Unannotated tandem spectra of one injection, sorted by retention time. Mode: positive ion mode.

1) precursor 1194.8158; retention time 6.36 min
> 1194.814   100%
> 785.334   23%
> 729.281   11%
> 991.542   10%
> 675.336   9%
> 731.426   8%
> 1067.479   7%
> 1009.598   7%
> 841.422   6%
> 899.590   5%
> 644.294   4%
> 842.461   4%
> 1054.466   4%
> 1065.676   4%
> 953.475   3%
> 783.562   3%
> 1015.394   3%
> 575.845   3%
> 223.224   3%
> 230.282   3%
> 897.431   3%
> 644.345   3%
> 1038.287   3%
> 432.419   3%
> 787.512   3%
> 373.889   3%
> 1033.076   3%
> 87.902   3%

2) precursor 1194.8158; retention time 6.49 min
> 1194.817   100%
> 785.344   14%
> 841.419   10%
> 814.544   8%
> 731.418   8%
> 743.538   7%
> 377.696   6%
> 897.484   5%
> 742.628   5%
> 581.203   5%
> 601.011   5%
> 823.501   4%
> 785.444   4%
> 1072.212   4%
> 1094.560   4%
> 783.258   4%
> 566.742   4%
> 729.274   3%
> 57.056   3%
> 1006.608   3%
> 730.338   3%
> 44.916   3%
> 841.510   3%
> 626.972   3%
> 1037.291   3%
> 1065.697   3%
> 319.224   3%
> 832.411   3%

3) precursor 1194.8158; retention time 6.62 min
> 1194.813   100%
> 841.414   20%
> 954.529   19%
> 729.272   15%
> 841.474   15%
> 897.486   14%
> 953.541   13%
> 731.420   12%
> 729.334   9%
> 644.314   9%
> 1103.211   9%
> 1144.000   9%
> 675.348   8%
> 619.299   8%
> 580.543   8%
> 1109.630   7%
> 787.687   7%
> 796.446   7%
> 1007.605   6%
> 286.157   6%
> 496.380   6%
> 373.990   6%
> 50.926   6%
> 311.774   6%
> 1110.387   6%
> 1178.727   6%
> 1097.771   6%
> 831.564   5%

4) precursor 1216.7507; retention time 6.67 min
> 687.164   100%
> 513.378   56%
> 714.229   52%
> 895.358   50%
> 466.773   47%
> 1164.760   47%
> 665.846   47%
> 128.939   45%
> 1114.048   41%
> 866.799   41%
> 972.420   41%
> 597.622   41%
> 1182.627   41%
> 842.528   40%
> 751.028   39%
> 311.868   38%
> 395.989   38%
> 741.185   37%
> 252.993   36%
> 259.883   36%
> 410.850   35%
> 483.033   35%
> 981.110   35%
> 134.829   35%
> 83.012   35%
> 705.412   35%
> 460.121   34%
> 839.886   33%

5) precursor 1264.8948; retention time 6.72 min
> 897.465   100%
> 953.526   74%
> 841.405   62%
> 899.625   42%
> 785.340   31%
> 190.066   31%
> 841.486   24%
> 731.413   16%
> 729.292   16%
> 685.435   13%
> 1064.635   13%
> 1065.683   12%
> 592.894   11%
> 746.421   10%
> 1065.770   10%
> 787.459   10%
> 1094.661   9%
> 967.518   9%
> 741.314   9%
> 801.502   8%
> 739.142   8%
> 507.163   8%
> 1079.653   7%
> 713.154   7%
> 564.223   7%
> 1024.605   7%
> 842.583   7%
> 98.906   7%

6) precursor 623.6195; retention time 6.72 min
> 59.061   100%
> 565.584   33%
> 617.929   24%
> 235.127   17%
> 131.070   16%
> 605.095   11%
> 511.183   10%
> 318.978   8%
> 305.871   7%
> 565.652   6%
> 445.537   6%
> 377.227   6%
> 370.686   5%
> 41.012   4%
> 304.827   4%
> 261.868   4%
> 78.878   4%
> 121.949   4%
> 455.547   4%
> 327.841   4%
> 407.652   4%

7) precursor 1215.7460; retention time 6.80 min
> 997.372   100%
> 295.897   26%
> 345.387   25%
> 565.314   25%
> 665.710   23%
> 85.093   21%
> 856.815   19%
> 546.216   19%
> 1114.661   18%
> 1183.071   18%
> 335.994   17%
> 298.838   16%
> 388.295   15%
> 778.570   15%
> 739.328   15%
> 156.077   15%
> 746.311   15%
> 573.878   14%
> 299.326   14%
> 1145.479   14%
> 696.752   14%
> 1102.828   14%
> 1040.552   14%
> 635.238   14%
> 517.995   14%
> 741.735   13%
> 1157.398   13%
> 758.615   13%

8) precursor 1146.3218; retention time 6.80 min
> 371.095   100%
> 429.089   57%
> 355.073   56%
> 445.121   41%
> 281.051   33%
> 504.102   27%
> 473.293   18%
> 295.104   15%
> 503.178   13%
> 503.097   12%
> 1054.643   10%
> 341.042   9%
> 429.144   9%
> 782.181   9%
> 976.643   9%
> 221.121   9%
> 371.182   9%
> 1111.269   8%
> 526.528   8%
> 1132.531   7%
> 884.596   7%
> 577.137   7%
> 1112.266   6%
> 295.247   6%
> 429.189   6%
> 525.672   6%
> 1126.157   6%
> 651.145   6%

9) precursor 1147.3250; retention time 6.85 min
> 355.069   100%
> 371.103   57%
> 429.071   56%
> 445.116   29%
> 942.762   26%
> 626.367   25%
> 372.103   22%
> 356.069   22%
> 578.158   18%
> 503.113   18%
> 298.072   16%
> 356.098   15%
> 207.029   15%
> 685.775   15%
> 669.184   14%
> 669.275   14%
> 370.102   12%
> 794.535   12%
> 243.923   12%
> 741.035   11%
> 1032.712   11%
> 281.050   11%
> 223.054   11%
> 585.609   11%
> 1036.699   10%
> 960.992   10%
> 427.750   10%
> 1039.068   10%

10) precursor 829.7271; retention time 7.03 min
> 343.833   100%
> 553.447   78%
> 369.294   45%
> 242.261   41%
> 184.067   32%
> 351.280   22%
> 444.390   17%
> 344.000   16%
> 84.089   14%
> 85.106   14%
> 457.284   11%
> 554.450   11%
> 823.521   9%
> 812.772   9%
> 529.194   8%
> 309.266   8%
> 179.063   8%
> 267.231   7%
> 370.138   7%
> 654.861   7%
> 185.106   7%
> 324.712   6%
> 352.296   6%
> 351.327   6%
> 334.271   6%
> 228.867   5%
> 513.833   5%
> 554.628   5%

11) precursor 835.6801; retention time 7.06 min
> 835.689   100%
> 652.584   31%
> 86.094   24%
> 653.583   13%
> 750.464   13%
> 603.521   12%
> 745.275   11%
> 647.735   10%
> 654.610   10%
> 92.021   9%
> 657.323   9%
> 776.613   8%
> 518.257   7%
> 372.826   7%
> 69.096   6%
> 371.244   6%
> 546.028   6%
> 461.538   6%
> 813.821   6%
> 740.938   6%
> 196.244   6%
> 343.820   6%
> 276.876   6%
> 742.143   5%
> 135.150   5%
> 671.620   5%
> 698.153   5%
> 614.875   5%

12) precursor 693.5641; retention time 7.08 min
> 693.564   100%
> 307.266   16%
> 578.524   10%
> 557.820   5%
> 432.658   5%
> 332.978   5%
> 362.450   5%
> 56.019   4%
> 430.403   4%
> 515.947   4%
> 531.354   4%
> 582.085   4%
> 158.071   4%
> 354.110   4%
> 391.372   4%
> 173.034   4%
> 326.127   4%
> 415.694   4%
> 493.772   4%
> 387.678   4%
> 306.275   4%
> 642.566   4%
> 627.072   4%
> 357.947   4%
> 486.778   4%
> 394.994   4%
> 690.370   4%

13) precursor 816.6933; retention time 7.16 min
> 654.628   100%
> 184.064   77%
> 636.624   33%
> 265.263   18%
> 318.303   18%
> 500.437   15%
> 149.130   12%
> 618.600   12%
> 406.388   11%
> 184.163   11%
> 636.717   10%
> 601.612   9%
> 489.718   9%
> 87.096   9%
> 618.665   9%
> 578.013   9%
> 688.927   8%
> 637.621   8%
> 282.331   8%
> 185.068   8%
> 535.353   8%
> 387.891   7%
> 603.153   7%
> 655.640   7%
> 711.650   7%
> 400.482   6%
> 431.023   6%
> 543.534   6%

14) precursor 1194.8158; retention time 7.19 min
> 1194.817   100%
> 1115.726   75%
> 1080.629   36%
> 729.307   23%
> 619.287   22%
> 97.065   20%
> 785.386   17%
> 201.029   17%
> 465.200   17%
> 227.935   16%
> 809.272   16%
> 734.026   15%
> 1159.676   15%
> 900.625   14%
> 991.702   14%
> 251.797   14%
> 556.027   13%
> 375.680   13%
> 136.012   13%
> 1077.635   13%
> 1036.605   11%
> 1078.899   11%
> 426.238   11%
> 272.248   11%
> 990.303   11%
> 700.751   11%
> 472.024   10%
> 1115.889   10%

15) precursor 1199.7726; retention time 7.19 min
> 1199.782   100%
> 868.301   17%
> 304.885   11%
> 92.986   10%
> 192.217   9%
> 755.474   8%
> 627.461   7%
> 330.050   6%
> 656.656   6%
> 1156.822   6%
> 871.622   6%
> 123.026   5%
> 286.312   5%
> 458.003   5%
> 491.350   5%
> 1091.668   5%
> 500.215   5%
> 1109.243   5%
> 861.075   5%
> 620.558   5%
> 931.483   5%
> 276.732   5%
> 393.671   5%
> 670.863   5%
> 299.028   5%
> 1134.064   5%
> 184.827   4%
> 496.431   4%

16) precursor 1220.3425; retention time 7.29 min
> 445.114   100%
> 371.102   98%
> 503.100   76%
> 355.071   42%
> 281.050   35%
> 429.082   34%
> 341.034   22%
> 297.080   22%
> 221.092   18%
> 517.147   16%
> 1199.520   15%
> 356.063   15%
> 281.094   15%
> 520.155   14%
> 1185.268   11%
> 725.164   11%
> 572.039   11%
> 430.089   10%
> 133.178   9%
> 913.722   9%
> 426.331   9%
> 1185.443   9%
> 838.752   9%
> 487.935   8%
> 519.157   8%
> 232.240   8%
> 577.126   8%
> 396.669   8%

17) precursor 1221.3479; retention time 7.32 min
> 371.097   100%
> 355.077   59%
> 281.045   43%
> 73.045   38%
> 429.097   37%
> 445.118   35%
> 372.097   31%
> 503.116   28%
> 446.126   27%
> 356.063   23%
> 504.103   21%
> 295.101   19%
> 431.069   18%
> 362.174   15%
> 430.077   14%
> 281.089   13%
> 951.779   13%
> 415.018   12%
> 342.022   11%
> 223.070   11%
> 446.689   11%
> 356.107   10%
> 508.924   10%
> 518.168   10%
> 947.717   10%
> 265.025   9%
> 1178.106   9%
> 265.758   9%

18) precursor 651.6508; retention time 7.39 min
> 59.061   100%
> 54.056   15%
> 635.502   12%
> 308.273   11%
> 309.282   10%
> 177.177   9%
> 59.016   8%
> 207.034   8%
> 538.778   8%
> 415.460   8%
> 150.861   8%
> 502.966   7%
> 309.923   7%
> 609.334   7%
> 156.852   7%
> 396.743   7%
> 380.876   7%
> 416.902   7%
> 383.335   7%
> 430.025   7%
> 330.407   7%
> 288.709   6%
> 392.982   6%
> 650.122   6%
> 362.252   6%
> 606.063   6%
> 506.990   6%
> 431.455   6%

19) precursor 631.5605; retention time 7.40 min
> 631.558   100%
> 97.103   29%
> 97.121   20%
> 266.282   19%
> 131.068   18%
> 341.335   15%
> 131.120   13%
> 464.777   13%
> 341.295   12%
> 567.360   12%
> 307.098   12%
> 458.311   12%
> 192.201   11%
> 207.264   11%
> 497.789   11%
> 161.142   10%
> 267.297   10%
> 300.958   10%
> 425.022   10%
> 629.347   10%
> 621.475   10%
> 287.344   9%
> 382.087   9%
> 208.774   9%
> 349.843   9%
> 158.963   9%
> 356.946   8%
> 569.426   8%

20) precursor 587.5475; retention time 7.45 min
> 587.550   100%
> 408.994   14%
> 46.933   7%
> 176.199   6%
> 42.015   6%
> 572.530   5%
> 505.559   5%
> 362.143   5%
> 51.028   5%
> 192.185   5%
> 483.203   4%
> 418.710   4%
> 254.741   4%
> 49.950   4%
> 262.822   4%
> 572.285   4%
> 40.975   4%
> 384.224   4%
> 457.161   4%
> 300.221   4%

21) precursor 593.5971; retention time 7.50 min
> 309.323   100%
> 310.306   72%
> 327.335   69%
> 319.142   17%
> 325.969   9%
> 516.088   9%
> 89.061   9%
> 182.104   7%
> 284.014   7%
> 311.178   6%
> 386.750   6%
> 540.739   6%
> 312.984   6%
> 586.234   6%
> 129.172   6%
> 332.922   6%
> 150.848   6%
> 511.138   6%
> 261.757   6%
> 412.109   6%
> 195.818   5%
> 211.036   5%
> 122.124   5%
> 217.893   5%
> 454.873   5%

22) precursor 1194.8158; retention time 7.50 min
> 1194.803   100%
> 675.331   43%
> 729.270   34%
> 588.735   27%
> 655.417   15%
> 974.664   13%
> 785.362   12%
> 333.870   11%
> 897.471   11%
> 1142.446   10%
> 175.816   10%
> 259.178   9%
> 897.557   8%
> 281.309   8%
> 1190.449   8%
> 658.364   8%
> 444.762   8%
> 175.844   7%
> 220.880   7%
> 294.190   7%
> 994.901   7%
> 675.154   7%
> 400.355   7%
> 905.629   7%
> 949.413   7%
> 697.768   7%
> 841.374   7%
> 1120.416   7%

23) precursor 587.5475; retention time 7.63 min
> 49.009   100%
> 440.267   94%
> 439.345   91%
> 419.463   88%
> 459.048   87%
> 244.909   85%
> 163.123   85%
> 352.405   85%
> 121.965   85%
> 270.160   85%
> 484.764   85%
> 163.021   80%
> 72.020   78%
> 471.838   78%
> 311.087   78%
> 534.214   77%
> 113.876   77%
> 426.088   77%
> 439.075   77%
> 310.014   77%

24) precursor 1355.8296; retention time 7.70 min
> 709.373   100%
> 900.593   50%
> 1082.950   33%
> 961.874   23%
> 710.427   22%
> 727.921   17%
> 668.573   16%
> 161.906   14%
> 602.870   14%
> 1127.621   14%
> 1144.445   14%
> 472.261   13%
> 265.779   13%
> 1030.989   13%
> 183.859   13%
> 464.516   13%
> 506.503   13%
> 630.037   13%
> 890.466   13%
> 409.731   13%
> 100.973   13%
> 825.502   13%
> 148.093   13%
> 348.095   13%
> 827.577   13%
> 167.056   12%
> 862.794   12%
> 216.939   12%

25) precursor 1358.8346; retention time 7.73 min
> 711.368   100%
> 551.567   31%
> 709.382   26%
> 475.232   23%
> 912.338   23%
> 385.862   21%
> 198.948   19%
> 704.891   17%
> 709.474   16%
> 311.036   16%
> 225.039   14%
> 739.624   14%
> 1104.976   14%
> 868.287   14%
> 466.188   14%
> 272.819   14%
> 423.660   13%
> 1150.919   13%
> 710.374   13%
> 872.862   13%
> 645.559   13%
> 407.911   13%
> 861.900   12%
> 285.690   12%
> 80.061   12%
> 551.369   12%
> 711.496   12%
> 532.767   12%

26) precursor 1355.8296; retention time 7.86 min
> 717.819   100%
> 358.425   57%
> 1103.965   46%
> 709.376   44%
> 533.948   35%
> 149.846   35%
> 554.233   28%
> 752.931   27%
> 139.837   27%
> 783.195   26%
> 863.942   20%
> 769.643   20%
> 752.411   20%
> 354.913   20%
> 944.657   19%
> 469.395   19%
> 777.486   18%
> 1198.511   18%
> 960.989   18%
> 479.341   18%
> 832.758   17%
> 89.047   17%
> 454.969   17%
> 985.017   16%
> 1109.354   16%
> 948.567   16%
> 1156.938   16%
> 666.510   16%

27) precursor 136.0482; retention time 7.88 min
> 96.067   100%
> 94.886   68%
> 105.043   68%
> 110.862   61%
> 130.141   52%

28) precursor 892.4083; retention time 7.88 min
> 892.414   100%
> 712.832   50%
> 388.879   24%
> 572.296   20%
> 873.551   20%
> 817.164   17%
> 522.345   17%
> 208.267   16%
> 340.992   16%
> 312.091   16%
> 352.264   15%
> 878.454   15%
> 55.957   15%
> 571.418   15%
> 304.807   14%
> 450.011   14%
> 619.614   14%
> 510.311   14%
> 658.099   13%
> 266.977   13%
> 624.571   13%
> 350.090   13%
> 298.125   13%
> 61.055   13%
> 362.264   13%
> 485.409   12%
> 831.819   12%
> 552.288   12%

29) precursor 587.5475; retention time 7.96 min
> 587.548   100%
> 80.947   10%
> 217.003   7%
> 476.950   7%
> 547.291   6%
> 538.818   6%
> 546.955   6%
> 453.823   6%
> 312.193   5%
> 481.935   5%
> 290.331   5%
> 489.887   5%
> 343.766   5%
> 147.821   5%
> 285.011   5%
> 310.316   5%
> 143.139   5%
> 215.996   5%
> 231.164   5%
> 239.189   5%
> 494.743   5%

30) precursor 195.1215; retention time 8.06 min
> 116.969   100%
> 45.023   42%
> 45.035   36%
> 117.018   17%
> 88.934   14%
> 103.998   13%
> 97.127   12%
> 163.953   12%
> 44.055   11%

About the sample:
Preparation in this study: Urine frozen at -80 C; analysed by Q-TOF LC-MS/MS in positive mode; pooled group samples injected at two volumes.
Run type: pooled QC
Method: Q-TOF LC-MS/MS positive mode
Dataset: Metabolomics Workbench ST000329 - GNPS - Minimal change disease and focal segmental sclerosis in urine
Keywords: Metabolomics Workbench, ST000329, Metabolomics
